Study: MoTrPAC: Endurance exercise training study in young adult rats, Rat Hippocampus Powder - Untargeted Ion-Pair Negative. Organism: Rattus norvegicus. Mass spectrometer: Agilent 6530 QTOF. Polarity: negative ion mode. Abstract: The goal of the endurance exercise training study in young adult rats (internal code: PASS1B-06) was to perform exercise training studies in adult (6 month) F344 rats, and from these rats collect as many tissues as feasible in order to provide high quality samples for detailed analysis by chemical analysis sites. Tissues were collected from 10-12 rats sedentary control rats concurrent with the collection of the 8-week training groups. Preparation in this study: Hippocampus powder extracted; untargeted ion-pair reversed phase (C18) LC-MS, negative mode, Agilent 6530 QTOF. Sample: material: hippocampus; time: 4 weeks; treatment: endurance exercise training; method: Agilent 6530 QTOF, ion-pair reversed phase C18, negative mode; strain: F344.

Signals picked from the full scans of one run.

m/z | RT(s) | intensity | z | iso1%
1194.144 | 632 | 9.7e2 | 1 | 61
991.084 | 633 | 4.1e3 | 1 | 47
569.027 | 633 | 3.2e3 | 1 | 21
830.190 | 633 | 3.0e3 | 1 | 41
695.282 | 633 | 2.5e3 | 1 | 41
874.153 | 633 | 2.5e3 | 1 | 55
1013.059 | 633 | 2.4e3 | - | -
854.120 | 633 | 1.8e3 | - | -
1035.044 | 633 | 1.7e3 | - | -
191.020 | 633 | 1.5e3 | - | -
1007.043 | 633 | 1.1e3 | 1 | 64
443.112 | 633 | 1.0e3 | - | -
760.965 | 633 | 9.9e2 | - | -
959.128 | 633 | 9.3e2 | - | -
445.060 | 634 | 3.9e3 | 1 | 38
795.261 | 634 | 3.3e3 | 1 | 45
937.151 | 634 | 2.6e3 | - | -
654.004 | 634 | 2.2e3 | - | -
1081.380 | 634 | 1.4e3 | 1 | 58
877.263 | 634 | 1.2e3 | - | -
692.200 | 634 | 9.7e2 | - | -
430.111 | 635 | 4.2e3 | - | -
509.141 | 635 | 3.0e3 | 1 | 36
61.989 | 635 | 2.7e3 | - | -
798.234 | 635 | 2.0e3 | 1 | 35
512.116 | 635 | 1.7e3 | - | -
515.090 | 635 | 1.5e3 | - | -
1044.112 | 635 | 1.1e3 | - | -
845.940 | 635 | 9.9e2 | - | -
883.211 | 635 | 9.5e2 | - | -
594.119 | 635 | 9.5e2 | - | -
1072.980 | 635 | 9.3e2 | - | -
591.142 | 636 | 1.6e3 | 1 | 52
600.067 | 636 | 1.1e3 | - | -
738.983 | 636 | 1.0e3 | - | -
1086.060 | 636 | 9.9e2 | 1 | 62
410.145 | 637 | 1.3e3 | - | -
1152.005 | 637 | 9.5e2 | - | -
972.237 | 637 | 9.4e2 | - | -
622.991 | 638 | 3.9e3 | - | -
685.984 | 638 | 1.5e3 | - | -
1145.979 | 638 | 1.2e3 | - | -
708.123 | 639 | 3.3e3 | - | -
707.969 | 639 | 2.5e3 | 1 | 25
793.099 | 639 | 1.6e3 | 1 | 46
792.945 | 639 | 1.3e3 | - | -
877.923 | 639 | 1.1e3 | - | -
665.154 | 640 | 3.9e3 | 1 | 26
645.009 | 640 | 1.1e3 | - | -
847.137 | 641 | 1.3e3 | - | -
771.118 | 641 | 1.1e3 | - | -
543.964 | 641 | 1.1e3 | - | -
850.112 | 641 | 9.4e2 | - | -
521.984 | 642 | 4.3e3 | 1 | 23
910.115 | 642 | 1.3e3 | - | -
533.174 | 642 | 1.3e3 | - | -
1061.067 | 642 | 1.0e3 | - | -
913.087 | 642 | 9.5e2 | - | -
1035.174 | 643 | 2.7e3 | 1 | 47
891.109 | 643 | 2.5e3 | 1 | 35
828.113 | 643 | 2.2e3 | 1 | 25
869.127 | 643 | 1.9e3 | 1 | 35
976.089 | 643 | 1.4e3 | 1 | 26
1057.156 | 644 | 2.1e3 | 1 | 45
771.068 | 644 | 1.6e3 | - | -
621.038 | 646 | 2.7e3 | - | -
482.962 | 646 | 1.8e3 | - | -
504.942 | 646 | 9.7e2 | - | -
1096.577 | 647 | 1.1e3 | - | -
191.020 | 647 | 1.0e3 | - | -
638.031 | 648 | 2.2e3 | 1 | 27
1127.202 | 648 | 1.2e3 | 1 | 56
826.012 | 648 | 1.1e3 | - | -
707.077 | 649 | 4.1e3 | 1 | 27
302.052 | 649 | 2.7e3 | - | -
427.020 | 649 | 1.6e3 | - | -
1050.126 | 649 | 1.5e3 | - | -
751.044 | 649 | 1.3e3 | - | -
1192.090 | 650 | 3.6e3 | 1 | 55
1006.165 | 650 | 3.3e3 | 1 | 33
1028.147 | 650 | 2.9e3 | 1 | 40
342.045 | 650 | 2.5e3 | - | -
419.988 | 650 | 1.5e3 | - | -
1072.112 | 650 | 1.3e3 | - | -
729.058 | 650 | 1.3e3 | - | -
1170.107 | 650 | 1.1e3 | - | -
755.075 | 651 | 2.5e3 | - | -
1087.133 | 651 | 2.1e3 | - | -
432.125 | 651 | 1.9e3 | - | -
240.051 | 651 | 1.0e3 | - | -
893.004 | 652 | 3.5e3 | 1 | 29
914.985 | 652 | 1.7e3 | - | -
827.055 | 652 | 1.6e3 | - | -
1065.898 | 653 | 1.7e3 | 1 | 36
776.110 | 653 | 1.5e3 | 1 | 41
621.927 | 653 | 1.5e3 | - | -
728.155 | 653 | 1.3e3 | - | -
1078.931 | 654 | 3.1e3 | 1 | 27
1100.912 | 654 | 1.6e3 | 1 | 31
603.955 | 654 | 1.5e3 | - | -
587.980 | 654 | 1.4e3 | - | -
1072.925 | 654 | 1.3e3 | - | -
739.204 | 654 | 1.3e3 | - | -
1050.945 | 654 | 1.1e3 | 1 | 68
561.908 | 654 | 9.6e2 | - | -
1068.904 | 654 | 9.4e2 | - | -
634.930 | 655 | 2.1e3 | - | -
549.952 | 655 | 1.9e3 | - | -
558.900 | 655 | 1.2e3 | - | -
612.948 | 656 | 3.7e3 | 1 | 22
768.183 | 657 | 1.6e3 | - | -
719.908 | 657 | 1.5e3 | - | -
652.046 | 658 | 2.7e3 | 1 | 35
824.179 | 659 | 1.1e3 | - | -
662.216 | 663 | 9.6e2 | - | -
663.046 | 664 | 1.3e3 | - | -
231.942 | 669 | 9.9e2 | - | -
116.928 | 671 | 9.9e2 | - | -
132.924 | 672 | 2.6e3 | - | -
194.989 | 672 | 2.5e3 | - | -
84.991 | 673 | 2.0e3 | - | -
459.193 | 673 | 1.5e3 | - | -
379.296 | 673 | 1.1e3 | - | -
178.977 | 674 | 3.0e3 | - | -
1146.068 | 674 | 2.6e3 | 1 | 58
241.011 | 674 | 1.5e3 | - | -
1168.050 | 675 | 1.3e3 | 1 | 43
377.192 | 675 | 1.1e3 | - | -
945.130 | 675 | 1.0e3 | 1 | 47
535.082 | 676 | 1.3e3 | - | -
130.992 | 676 | 1.3e3 | - | -
1093.663 | 677 | 1.5e3 | - | -
377.189 | 677 | 1.2e3 | - | -
1104.148 | 677 | 1.1e3 | 2 | 80
1153.087 | 677 | 1.0e3 | 1 | 37
1115.637 | 677 | 9.8e2 | - | -
112.986 | 678 | 2.7e3 | - | -
1082.165 | 678 | 2.4e3 | 2 | 66
1129.095 | 678 | 1.1e3 | 1 | 61
838.128 | 679 | 1.9e3 | 1 | 39
535.583 | 679 | 1.2e3 | - | -
999.317 | 681 | 2.1e3 | - | -
930.026 | 681 | 1.2e3 | - | -
1084.295 | 682 | 1.0e3 | 1 | 40
892.072 | 682 | 1.0e3 | - | -
886.061 | 682 | 9.6e2 | - | -
908.044 | 683 | 1.2e3 | - | -
982.022 | 685 | 2.1e3 | - | -
1022.036 | 688 | 9.3e2 | - | -
937.055 | 689 | 1.3e3 | 1 | 30
852.090 | 689 | 1.3e3 | 1 | 50
830.100 | 690 | 2.9e3 | 1 | 36
231.943 | 691 | 1.4e3 | - | -
366.265 | 692 | 3.6e3 | 1 | 31
402.298 | 692 | 2.3e3 | 1 | 29
910.149 | 692 | 1.3e3 | 1 | 44
339.303 | 692 | 1.2e3 | - | -
399.323 | 693 | 1.8e3 | 1 | 37
131.945 | 693 | 9.6e2 | - | -
372.214 | 694 | 2.8e3 | 1 | 25
612.249 | 695 | 1.7e3 | 1 | 37
369.239 | 695 | 1.1e3 | - | -
100.934 | 697 | 1.5e3 | - | -
226.995 | 698 | 1.7e3 | - | -
168.989 | 700 | 3.4e3 | - | -
477.184 | 700 | 1.9e3 | 1 | 36
259.002 | 704 | 1.3e3 | - | -
357.312 | 708 | 1.4e3 | - | -
485.333 | 713 | 1.2e3 | - | -
180.990 | 714 | 1.3e3 | - | -
339.302 | 715 | 3.7e3 | 1 | 32
244.986 | 716 | 2.0e3 | - | -
509.191 | 716 | 1.0e3 | - | -
115.921 | 717 | 1.9e3 | - | -
656.832 | 719 | 2.2e3 | - | -
996.741 | 719 | 2.0e3 | - | -
571.854 | 719 | 1.5e3 | - | -
316.921 | 720 | 2.1e3 | - | -
911.764 | 720 | 1.6e3 | - | -
808.598 | 720 | 1.1e3 | 1 | 63
741.810 | 721 | 2.1e3 | - | -
343.260 | 721 | 1.4e3 | - | -
63.994 | 721 | 1.1e3 | - | -
826.787 | 722 | 1.8e3 | - | -
486.876 | 724 | 1.6e3 | - | -
432.272 | 726 | 2.6e3 | - | -
1166.697 | 726 | 1.6e3 | - | -
1081.718 | 727 | 1.7e3 | - | -
1163.323 | 727 | 1.5e3 | 1 | 52
1141.342 | 728 | 2.6e3 | 1 | 58
401.898 | 728 | 1.8e3 | - | -
836.150 | 728 | 1.0e3 | - | -
161.914 | 730 | 1.2e3 | - | -
469.030 | 732 | 2.0e3 | - | -
551.031 | 732 | 2.0e3 | - | -
387.027 | 732 | 1.4e3 | - | -
554.007 | 732 | 1.4e3 | - | -
390.000 | 732 | 1.1e3 | - | -
389.241 | 732 | 1.0e3 | - | -
709.021 | 732 | 9.6e2 | - | -
